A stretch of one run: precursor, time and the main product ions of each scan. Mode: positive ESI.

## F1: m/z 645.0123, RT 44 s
(645.016 100)
(466.781 67)
(553.381 67)
(436.868 65)
(475.851 65)
(317.004 63)
(400.027 63)
(457.272 63)
(427.039 59)
(472.108 55)
(247.948 53)
(302.907 53)
(125.017 51)
(358.757 49)
(378.984 49)
(535.888 49)
(430.977 45)
(489.418 45)

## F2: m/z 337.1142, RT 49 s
(177.174 100)
(288.875 94)
(290.005 90)
(173.960 81)
(298.975 77)
(288.919 74)
(289.936 74)
(166.047 64)
(177.055 64)
(136.063 61)
(278.082 58)
(287.027 58)
(202.011 55)
(292.025 55)
(248.142 52)
(302.197 52)

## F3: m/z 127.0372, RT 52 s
(127.039 100)
(84.959 91)
(114.031 10)
(117.054 8)
(82.065 7)
(104.973 5)

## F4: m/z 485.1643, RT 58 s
(260.063 100)
(441.245 100)
(85.030 86)
(197.009 84)
(207.027 81)
(368.722 81)
(383.453 81)
(201.044 78)
(344.956 78)
(439.149 78)
(331.119 73)
(342.952 73)
(247.046 68)
(433.408 68)
(376.722 65)
(389.320 65)
(421.960 65)
(454.055 65)

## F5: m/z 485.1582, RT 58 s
(485.163 100)
(394.944 11)
(286.072 10)
(295.201 8)
(201.008 8)
(219.017 8)
(286.181 8)
(437.264 8)
(374.979 7)
(321.226 7)
(281.081 7)
(458.996 7)
(483.258 7)
(461.193 6)
(231.105 6)
(296.140 6)
(335.039 6)
(452.019 6)

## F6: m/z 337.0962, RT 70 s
(221.007 100)
(184.027 75)
(313.209 61)
(311.931 53)
(239.019 52)
(300.886 48)
(236.085 47)
(170.052 38)
(245.105 38)
(250.002 36)
(257.035 36)
(122.974 34)
(196.066 34)
(237.087 34)
(236.980 33)
(332.222 31)
(130.067 30)
(278.213 30)

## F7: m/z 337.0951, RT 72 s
(130.064 100)
(201.891 58)
(311.380 49)
(278.884 48)
(230.115 45)
(141.995 40)
(285.078 40)
(158.970 39)
(118.066 37)
(234.966 37)
(214.081 36)
(260.992 36)
(260.066 34)
(278.056 34)
(313.062 34)
(328.881 34)
(199.957 33)
(323.785 33)

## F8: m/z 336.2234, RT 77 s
(336.227 100)
(331.216 49)
(228.946 43)
(194.995 39)
(332.190 39)
(194.035 38)
(205.036 38)
(75.044 33)
(224.928 32)
(231.969 32)
(282.877 32)
(315.966 32)
(334.198 29)
(97.094 28)
(327.074 27)
(215.047 25)
(280.960 24)
(295.913 24)

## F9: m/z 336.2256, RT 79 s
(100.077 100)
(336.221 95)
(229.048 57)
(313.200 55)
(299.961 45)
(330.935 45)
(297.206 44)
(331.119 44)
(168.937 41)
(215.006 35)
(216.907 35)
(243.034 33)
(145.102 32)
(166.080 28)
(182.110 28)
(316.001 28)
(232.000 27)
(333.175 23)

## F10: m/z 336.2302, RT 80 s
(143.085 100)
(247.044 87)
(317.198 82)
(325.958 82)
(271.127 67)
(324.331 64)
(205.132 62)
(271.979 62)
(172.152 59)
(181.015 59)
(235.000 59)
(215.023 56)
(314.920 56)
(224.884 51)
(292.883 49)
(219.998 46)
(317.042 44)
(318.220 44)

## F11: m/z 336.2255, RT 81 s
(100.075 100)
(336.228 100)
(221.109 26)
(334.095 25)
(215.079 22)
(273.955 19)
(309.957 19)
(331.018 17)
(85.009 16)
(215.015 16)
(310.910 16)
(313.212 16)
(101.079 15)
(220.140 15)
(222.100 15)
(298.838 15)
(334.207 15)
(120.082 13)

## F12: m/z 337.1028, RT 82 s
(337.105 100)
(100.075 16)
(297.021 12)
(123.016 10)
(302.896 9)
(295.102 8)
(195.025 8)
(139.009 8)
(218.065 7)
(319.203 6)
(140.987 5)
(109.101 5)
(292.962 5)
(221.136 5)
(282.093 5)
(289.127 5)
(294.007 5)
(320.201 5)

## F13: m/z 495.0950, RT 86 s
(361.060 100)
(245.034 19)
(228.028 12)
(165.025 10)
(269.033 10)
(362.064 10)
(363.061 9)
(379.065 8)
(377.965 7)
(189.042 7)
(227.024 7)
(343.044 7)
(292.972 7)
(271.058 6)
(401.042 6)
(441.985 6)
(138.040 6)
(216.996 6)

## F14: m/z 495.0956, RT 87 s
(361.060 100)
(183.035 21)
(227.022 20)
(245.032 19)
(209.014 18)
(493.238 13)
(192.000 10)
(451.230 9)
(254.982 9)
(175.017 9)
(189.007 9)
(406.961 9)
(235.007 8)
(460.004 8)
(214.044 8)
(294.991 7)
(165.024 7)
(167.994 7)

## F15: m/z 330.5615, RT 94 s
(162.054 100)
(282.028 58)
(264.016 23)
(256.049 14)
(163.061 12)
(208.060 11)
(300.049 11)
(254.039 10)
(238.040 9)
(190.051 9)
(246.012 8)
(220.026 8)
(283.030 7)
(184.027 7)
(229.150 6)
(230.043 6)
(141.956 6)
(210.045 5)

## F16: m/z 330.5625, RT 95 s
(162.052 100)
(282.026 89)
(300.045 38)
(208.058 33)
(190.051 26)
(256.044 22)
(163.056 20)
(264.012 18)
(236.037 14)
(209.065 11)
(210.045 11)
(144.045 10)
(238.036 10)
(149.063 7)
(303.098 7)
(128.848 6)
(191.046 6)
(221.030 6)

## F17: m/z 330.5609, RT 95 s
(162.055 100)
(282.031 61)
(190.050 30)
(256.051 23)
(300.037 18)
(283.029 15)
(208.060 14)
(264.017 14)
(210.049 12)
(163.054 11)
(209.049 11)
(281.986 9)
(202.011 8)
(192.031 8)
(144.044 8)
(228.055 7)
(218.011 7)
(149.058 7)

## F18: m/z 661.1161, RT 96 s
(453.061 100)
(282.027 66)
(471.073 39)
(264.018 37)
(454.063 31)
(202.015 17)
(300.041 16)
(455.052 13)
(162.052 12)
(273.017 12)
(220.034 11)
(208.056 10)
(246.006 9)
(283.030 9)
(265.022 7)
(192.034 7)
(510.017 7)
(622.020 6)

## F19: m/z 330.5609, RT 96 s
(162.056 100)
(282.027 57)
(300.037 19)
(208.061 17)
(190.051 17)
(238.039 14)
(149.055 11)
(220.026 9)
(202.018 8)
(210.042 7)
(254.034 7)
(190.021 6)
(256.048 6)
(236.023 6)
(264.019 6)
(266.006 5)
(163.058 5)
(144.044 4)

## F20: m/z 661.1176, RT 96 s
(453.059 100)
(282.026 78)
(471.070 60)
(220.026 28)
(208.060 27)
(162.053 23)
(264.020 22)
(454.064 19)
(256.049 12)
(301.034 11)
(252.025 11)
(238.036 11)
(452.971 11)
(210.041 10)
(246.011 9)
(202.018 8)
(453.555 8)
(275.038 8)

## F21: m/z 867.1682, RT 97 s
(453.061 100)
(282.026 74)
(660.118 70)
(454.067 43)
(264.017 42)
(471.066 41)
(246.005 31)
(661.118 27)
(452.991 25)
(220.024 20)
(472.073 17)
(162.051 14)
(455.072 11)
(300.043 10)
(700.061 10)
(515.500 9)
(664.097 9)
(351.965 8)

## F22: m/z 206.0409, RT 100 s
(162.055 100)
(190.046 17)
(144.047 10)
(206.043 4)
(190.025 3)
(107.051 3)
(132.965 3)
(134.053 3)
(91.054 2)
(98.985 2)
(149.041 2)
(164.009 2)
(200.994 2)

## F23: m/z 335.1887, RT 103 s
(335.191 100)
(318.181 88)
(204.103 52)
(105.070 47)
(146.040 47)
(149.095 45)
(119.049 44)
(300.161 44)
(79.055 42)
(248.959 42)
(253.087 38)
(310.910 36)
(155.086 35)
(201.957 35)
(99.079 33)
(225.020 33)
(306.908 33)
(250.934 32)

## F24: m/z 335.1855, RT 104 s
(317.172 100)
(175.067 81)
(235.112 79)
(287.965 77)
(267.103 70)
(299.162 70)
(331.379 70)
(283.035 68)
(316.130 68)
(206.976 64)
(165.073 62)
(289.186 60)
(171.149 55)
(331.215 53)
(271.165 51)
(281.084 51)
(177.076 49)
(177.021 47)

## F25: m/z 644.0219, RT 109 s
(644.015 100)
(506.058 12)
(564.021 11)
(286.854 10)
(503.024 9)
(602.026 9)
(375.961 9)
(421.036 9)
(610.797 9)
(615.158 9)
(600.969 8)
(247.967 8)
(416.896 8)
(564.145 8)
(425.173 8)
(349.963 7)
(571.373 7)
(359.225 7)

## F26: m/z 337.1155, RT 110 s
(187.910 100)
(118.921 87)
(251.154 79)
(242.998 74)
(335.175 74)
(212.118 72)
(311.953 67)
(227.957 62)
(331.205 62)
(86.098 59)
(137.061 56)
(250.003 56)
(154.983 54)
(301.938 54)
(202.022 51)
(219.151 51)
(133.063 49)
(189.036 49)

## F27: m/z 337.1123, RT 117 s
(163.040 100)
(131.068 86)
(332.221 75)
(234.124 73)
(267.058 71)
(176.062 69)
(247.013 69)
(278.970 69)
(296.900 67)
(278.102 61)
(125.059 57)
(285.111 55)
(289.025 55)
(299.924 55)
(287.929 53)
(134.074 51)
(319.155 47)
(321.096 47)

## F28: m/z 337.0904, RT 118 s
(163.036 100)
(185.934 66)
(253.102 59)
(291.903 57)
(86.102 55)
(149.957 54)
(274.963 54)
(230.086 52)
(313.212 46)
(127.036 45)
(190.051 45)
(318.140 45)
(217.118 43)
(295.097 43)
(243.985 41)
(320.135 41)
(331.209 41)
(130.064 39)

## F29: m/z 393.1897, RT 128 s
(333.171 100)
(315.159 33)
(334.173 29)
(393.194 24)
(255.148 21)
(241.064 19)
(333.136 18)
(269.153 17)
(205.016 15)
(266.043 13)
(267.094 12)
(282.000 11)
(243.167 10)
(284.090 10)
(159.072 10)
(198.074 10)
(211.155 10)
(228.908 10)

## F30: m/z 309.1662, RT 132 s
(309.169 100)
(241.041 16)
(282.069 13)
(132.101 12)
(139.113 12)
(233.147 12)
(266.034 11)
(151.072 10)
(178.074 10)
(307.158 10)
(123.044 10)
(164.080 9)
(235.078 9)
(146.059 9)
(120.078 9)
(128.109 8)
(223.033 8)
(234.997 8)

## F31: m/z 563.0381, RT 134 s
(293.013 100)
(294.016 12)
(311.028 12)
(295.013 10)
(271.028 6)
(156.014 5)
(344.999 3)
(209.073 3)
(339.268 3)
(469.124 3)
(378.468 3)
(481.356 3)
(340.155 2)
(192.066 2)
(496.764 2)
(171.036 2)
(519.034 2)
(168.029 2)

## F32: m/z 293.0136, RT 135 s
(293.011 100)
(283.036 14)
(258.972 13)
(157.100 11)
(155.037 10)
(230.108 10)
(112.080 10)
(137.096 10)
(250.070 10)
(131.019 9)
(151.962 9)
(281.087 9)
(140.989 9)
(275.075 9)
(186.049 8)
(241.037 8)
(139.038 8)
(99.986 8)

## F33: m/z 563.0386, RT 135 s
(293.015 100)
(294.019 17)
(295.009 16)
(509.901 13)
(409.497 12)
(271.031 12)
(438.878 11)
(204.102 10)
(248.068 9)
(421.962 9)
(500.449 9)
(538.941 9)
(311.038 9)
(322.143 9)
(292.019 9)
(180.097 8)
(421.384 8)
(441.535 8)

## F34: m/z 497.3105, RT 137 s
(495.292 100)
(497.314 40)
(275.177 34)
(147.044 28)
(204.103 24)
(277.190 23)
(205.108 11)
(196.074 10)
(121.064 10)
(258.015 9)
(276.177 9)
(148.049 8)
(155.118 8)
(206.108 7)
(225.095 7)
(206.127 7)
(294.216 7)
(421.220 7)

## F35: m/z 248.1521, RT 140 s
(225.091 100)
(248.153 72)
(229.203 34)
(155.116 25)
(226.094 17)
(240.143 7)
(112.112 6)
(227.148 6)
(120.056 5)
(119.046 5)
(113.071 4)
(230.204 4)
(182.071 4)
(203.228 3)
(156.120 3)
(197.090 3)
(212.180 3)
(153.106 3)

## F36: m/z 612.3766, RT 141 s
(118.086 100)
(496.305 19)
(495.301 15)
(530.636 11)
(217.034 10)
(356.028 10)
(393.140 10)
(452.918 10)
(417.004 9)
(414.227 9)
(516.148 9)
(286.881 8)
(547.304 8)
(298.992 8)
(400.448 8)
(440.458 8)
(507.480 8)
(228.002 8)

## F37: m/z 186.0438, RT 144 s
(121.064 100)
(149.060 91)
(186.044 21)
(107.048 21)
(169.023 8)
(102.076 7)
(150.017 7)
(118.967 6)
(181.952 6)
(150.064 6)
(122.066 6)
(109.065 5)
(140.108 5)
(103.059 5)
(181.017 4)
(151.008 3)
(177.038 3)
(128.998 3)

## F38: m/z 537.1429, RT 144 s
(389.090 100)
(371.081 88)
(241.038 82)
(223.027 69)
(205.017 31)
(390.093 18)
(372.085 16)
(259.047 12)
(187.006 9)
(242.040 9)
(224.031 9)
(391.100 4)
(206.020 3)
(389.022 3)
(412.110 3)
(373.084 3)
(243.036 2)
(225.023 2)

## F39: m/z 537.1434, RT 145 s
(241.037 100)
(389.090 91)
(223.027 80)
(371.079 58)
(205.018 30)
(372.084 23)
(187.006 16)
(390.092 15)
(259.049 14)
(242.042 13)
(224.032 7)
(369.091 5)
(391.096 4)
(412.102 4)
(177.022 4)
(535.306 4)
(264.054 4)
(297.059 4)

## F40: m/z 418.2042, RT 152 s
(236.128 100)
(253.154 87)
(123.044 75)
(418.205 51)
(165.055 34)
(253.128 18)
(237.129 13)
(254.155 9)
(124.050 7)
(137.064 4)
(399.195 4)
(208.101 4)
(407.234 4)
(215.019 3)
(348.069 3)
(384.124 3)
(368.411 3)
(384.419 3)

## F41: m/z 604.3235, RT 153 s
(604.323 100)
(206.116 37)
(520.283 19)
(550.289 18)
(275.176 10)
(216.121 9)
(568.312 9)
(150.090 9)
(359.132 8)
(162.093 8)
(207.122 7)
(180.099 7)
(277.188 7)
(551.289 6)
(587.308 6)
(323.119 6)
(586.308 6)
(602.291 6)

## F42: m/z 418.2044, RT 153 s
(236.128 100)
(253.157 94)
(418.204 53)
(165.052 23)
(123.044 14)
(237.138 11)
(311.108 10)
(241.012 10)
(228.088 8)
(217.119 8)
(279.125 7)
(226.082 7)
(121.066 7)
(225.169 7)
(205.056 7)
(85.085 7)
(187.111 7)
(365.883 6)

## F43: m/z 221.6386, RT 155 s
(107.049 100)
(206.118 60)
(180.068 6)
(108.052 6)
(112.111 5)
(149.059 5)
(121.063 4)
(207.121 4)
(151.073 3)
(123.121 3)
(151.005 2)
(178.134 2)
(171.071 2)
(208.117 2)
(105.042 2)

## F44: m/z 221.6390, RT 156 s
(107.049 100)
(206.117 35)
(108.052 8)
(207.120 7)
(121.063 4)
(149.061 3)
(159.050 2)

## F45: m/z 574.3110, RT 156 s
(574.314 100)
(520.279 61)
(150.088 36)
(206.119 34)
(372.219 22)
(521.281 21)
(425.234 19)
(206.084 17)
(276.206 17)
(427.469 16)
(455.306 16)
(296.925 14)
(538.281 14)
(85.027 13)
(275.168 13)
(313.008 13)
(295.066 12)
(277.196 11)

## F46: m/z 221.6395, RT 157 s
(107.049 100)
(206.119 60)
(124.070 17)
(199.076 13)
(207.121 12)
(163.041 11)
(208.078 9)
(108.048 7)
(179.028 7)
(217.073 7)
(122.065 7)
(121.055 6)
(176.975 6)
(179.990 6)
(184.029 6)
(218.092 6)
(151.039 6)
(84.082 5)

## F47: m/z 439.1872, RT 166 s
(439.192 100)
(204.103 33)
(201.051 31)
(256.057 31)
(292.199 26)
(291.065 21)
(323.092 18)
(119.051 15)
(423.165 15)
(147.034 12)
(221.124 11)
(437.274 11)
(275.180 11)
(315.813 11)
(136.068 11)
(202.055 11)
(251.979 11)
(257.068 10)

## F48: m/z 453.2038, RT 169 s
(453.200 100)
(159.089 12)
(288.123 12)
(258.045 9)
(277.055 9)
(355.074 8)
(450.778 8)
(378.322 8)
(260.174 7)
(299.058 7)
(252.838 7)
(282.909 7)
(391.040 7)
(140.040 7)
(191.030 7)
(351.982 7)
(396.830 7)
(127.049 6)

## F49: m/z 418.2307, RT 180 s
(418.235 100)
(294.156 66)
(295.161 20)
(207.113 17)
(301.164 15)
(193.097 13)
(276.142 13)
(293.157 12)
(203.121 11)
(372.194 11)
(396.399 11)
(275.137 10)
(194.083 9)
(181.091 8)
(246.071 8)
(258.866 8)
(161.114 8)
(255.080 7)

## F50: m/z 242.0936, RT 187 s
(242.093 100)
(137.058 24)
(160.991 18)
(213.080 12)
(179.001 10)
(229.088 8)
(174.041 8)
(123.044 8)
(187.073 8)
(218.905 7)
(156.032 6)
(169.071 6)
(181.000 6)
(227.081 6)
(180.129 5)
(122.037 5)
(222.082 5)
(97.029 5)

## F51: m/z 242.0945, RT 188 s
(242.095 100)
(137.057 25)
(174.041 12)
(183.073 12)
(215.025 12)
(229.087 11)
(160.991 9)
(179.001 9)
(122.042 9)
(213.978 8)
(141.030 7)
(178.913 7)
(164.052 6)
(207.013 6)
(219.078 6)
(92.017 6)
(201.069 6)
(222.087 6)

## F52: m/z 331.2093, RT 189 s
(331.207 100)
(329.192 17)
(235.157 13)
(162.033 12)
(180.014 10)
(321.662 10)
(246.957 10)
(315.116 10)
(233.085 9)
(302.076 9)
(328.887 9)
(313.062 9)
(130.064 8)
(143.001 8)
(228.081 8)
(228.033 8)
(143.087 8)
(149.057 8)

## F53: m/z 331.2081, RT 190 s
(331.209 100)
(329.189 9)
(169.019 8)
(278.086 8)
(318.941 8)
(184.008 7)
(140.109 7)
(329.137 7)
(266.033 7)
(308.980 7)
(250.944 6)
(266.239 6)
(279.236 6)
(99.985 6)
(197.027 6)
(225.109 6)
(134.012 5)
(186.988 5)

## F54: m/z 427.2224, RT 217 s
(409.208 100)
(427.219 65)
(131.049 40)
(410.214 31)
(179.073 19)
(250.139 11)
(343.795 11)
(215.022 11)
(137.058 10)
(425.214 10)
(132.051 9)
(199.109 9)
(262.140 8)
(297.190 8)
(355.959 8)
(325.168 7)
(214.129 7)
(269.327 7)

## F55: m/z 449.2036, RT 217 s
(449.205 100)
(447.271 16)
(431.330 12)
(428.320 9)
(430.324 9)
(348.694 5)
(446.040 5)
(429.321 5)
(331.223 5)
(446.173 5)
(410.426 4)
(281.928 4)
(187.102 4)
(435.189 4)
(167.093 4)
(446.353 4)
(241.105 3)
(395.439 3)

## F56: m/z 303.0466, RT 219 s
(303.050 100)
(153.016 10)
(173.063 9)
(162.057 9)
(250.010 8)
(247.062 7)
(286.049 7)
(95.085 7)
(285.251 7)
(285.058 6)
(143.045 6)
(295.361 6)
(226.180 5)
(239.987 5)
(201.015 5)
(229.041 5)
(166.943 5)
(285.289 5)

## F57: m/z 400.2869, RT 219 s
(400.285 100)
(377.020 12)
(333.116 11)
(361.178 11)
(388.005 11)
(357.020 10)
(361.028 10)
(210.107 10)
(136.002 9)
(375.895 9)
(110.066 9)
(117.994 9)
(203.114 9)
(204.145 9)
(274.945 9)
(311.194 9)
(315.189 9)
(336.168 9)

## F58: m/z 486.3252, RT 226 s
(486.322 100)
(166.089 9)
(414.134 7)
(235.156 7)
(344.148 7)
(117.999 6)
(184.122 6)
(420.292 6)
(337.052 6)
(133.056 6)
(429.670 5)
(468.992 5)
(453.973 5)
(75.964 5)
(318.970 5)
(237.002 5)
(337.210 5)
(388.889 5)

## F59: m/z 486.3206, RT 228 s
(486.318 100)
(484.319 10)
(235.161 8)
(341.228 7)
(464.675 6)
(437.516 6)
(468.176 6)
(426.829 6)
(229.130 5)
(438.303 5)
(147.043 5)
(430.295 5)
(453.463 5)
(171.109 5)
(314.383 5)
(134.100 5)
(136.008 5)
(465.281 5)

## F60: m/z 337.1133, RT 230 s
(331.212 100)
(241.004 97)
(159.015 91)
(313.221 91)
(136.857 88)
(249.999 88)
(213.969 82)
(221.024 82)
(334.085 79)
(229.026 76)
(271.183 76)
(306.114 76)
(217.993 74)
(265.146 74)
(295.084 71)
(303.122 71)
(178.080 68)
(238.871 68)

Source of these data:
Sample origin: Homo sapiens
Mass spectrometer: impact
Clinical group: healthy
Material: feces
Time: day 12
Extract: ethanol-water (9:1)
Method: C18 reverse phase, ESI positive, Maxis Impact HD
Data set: Malawi Legume Study
Tags: Stool, metabolomics
